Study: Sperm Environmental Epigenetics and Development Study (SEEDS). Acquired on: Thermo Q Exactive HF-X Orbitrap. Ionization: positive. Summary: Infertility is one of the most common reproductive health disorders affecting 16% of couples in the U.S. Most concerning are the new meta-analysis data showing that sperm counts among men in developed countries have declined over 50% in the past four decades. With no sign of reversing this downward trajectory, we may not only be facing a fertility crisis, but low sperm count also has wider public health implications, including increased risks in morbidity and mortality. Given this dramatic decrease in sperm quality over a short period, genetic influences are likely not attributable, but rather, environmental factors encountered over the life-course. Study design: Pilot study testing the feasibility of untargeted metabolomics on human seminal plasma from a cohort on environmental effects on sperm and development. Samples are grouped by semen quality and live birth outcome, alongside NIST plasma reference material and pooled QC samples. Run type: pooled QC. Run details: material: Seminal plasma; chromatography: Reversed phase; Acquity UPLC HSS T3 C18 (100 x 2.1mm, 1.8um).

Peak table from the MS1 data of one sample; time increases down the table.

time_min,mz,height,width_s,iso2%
9.02,409.190,1.9e7,4,-
9.02,273.185,1.2e7,4,-
9.02,246.165,5.4e6,6,-
9.02,456.241,4.6e6,8,-
9.02,259.169,3.1e6,4,-
9.02,91.054,3.1e6,6,-
9.02,131.086,2.8e6,4,-
9.02,95.086,2.4e6,6,-
9.02,105.070,1.7e6,9,-
9.02,133.101,1.5e6,6,-
9.02,420.238,1.2e6,11,-
9.02,93.070,1.2e6,6,-
9.02,257.136,1.1e6,12,-
9.02,151.112,1.0e6,9,-
9.05,349.201,1.3e7,6,-
9.05,331.190,8.8e6,11,-
9.05,452.301,7.1e6,4,-
9.05,101.096,2.0e6,77,-
9.07,83.086,2.0e6,89,-
9.10,211.094,2.1e7,6,-
9.10,217.143,5.0e6,5,-
9.10,203.128,2.6e6,5,-
9.10,300.217,2.1e6,6,-
9.10,125.096,1.9e6,6,-
9.10,116.984,1.3e6,27,-
9.10,157.122,9.3e5,8,-
9.12,450.285,6.7e6,6,-
9.12,741.359,4.5e6,5,-
9.15,173.029,2.1e7,27,-
9.15,132.958,1.6e7,19,-
9.15,724.627,4.5e6,9,-
9.15,724.882,4.5e6,9,-
9.15,409.220,1.8e6,8,-
9.17,163.977,2.5e7,15,-
9.17,166.985,2.1e7,15,-
9.17,463.317,1.4e7,5,-
9.17,356.218,1.3e7,5,-
9.17,378.200,1.2e7,5,-
9.17,245.154,1.4e6,9,-
9.20,345.167,2.0e7,6,-
9.20,305.175,1.1e7,6,-
9.20,287.164,3.1e6,7,-
9.20,269.153,1.2e6,7,-
9.23,474.252,8.8e6,4,-
9.25,411.205,2.1e7,6,-
9.25,283.205,1.5e7,7,-
9.25,310.201,1.5e7,4,-
9.25,261.185,6.5e6,6,-
9.25,91.054,4.3e6,6,-
9.25,145.101,2.9e6,6,-
9.25,131.086,2.8e6,6,-
9.25,105.070,2.7e6,6,-
9.25,259.169,2.3e6,6,-
9.25,185.133,2.3e6,6,-
9.25,107.086,2.2e6,6,-
9.25,119.086,2.1e6,10,-
9.25,219.138,1.8e6,10,-
9.25,195.138,1.6e6,6,-
9.25,129.070,1.5e6,6,-
9.25,235.130,1.4e6,13,-
9.25,173.133,1.3e6,6,-
9.25,94.041,1.2e6,6,-
9.25,111.081,1.0e6,10,-
9.25,199.148,9.8e5,6,-
9.27,187.133,2.5e7,7,-
9.27,109.101,2.1e7,7,-
9.27,243.090,7.5e6,7,-
9.27,259.063,5.8e6,7,-
9.27,155.107,5.7e6,7,-
9.27,405.188,4.9e6,7,-
9.27,173.117,3.5e6,7,-
9.27,213.110,3.5e6,7,-
9.27,290.081,2.7e6,6,-
9.27,172.133,2.3e6,7,-
9.27,149.011,2.0e6,15,-
9.27,261.063,1.9e6,10,-
9.27,137.096,1.7e6,7,-
9.27,217.081,1.6e6,6,-
9.27,209.115,1.5e6,9,-
9.27,190.144,1.4e6,6,-
9.27,281.086,1.3e6,6,-
9.27,275.116,1.1e6,6,-
9.27,211.064,1.1e6,6,-
9.29,217.047,4.5e6,6,-
9.29,765.642,2.7e6,7,-
9.29,163.039,2.4e6,6,-
9.29,127.112,2.3e6,7,-
9.29,258.055,2.2e6,8,-
9.29,237.110,2.2e6,6,-
9.29,765.893,1.8e6,7,-
9.29,405.158,1.7e6,15,-
9.29,295.169,1.6e6,28,-
9.32,163.075,1.8e6,6,-
9.32,185.057,1.4e6,6,-
9.34,785.168,2.3e7,9,-
9.34,784.917,1.4e7,9,-
9.34,347.183,1.1e7,6,-
9.34,307.190,6.8e6,6,-
9.34,423.146,6.3e6,7,-
9.34,289.180,5.2e6,6,-
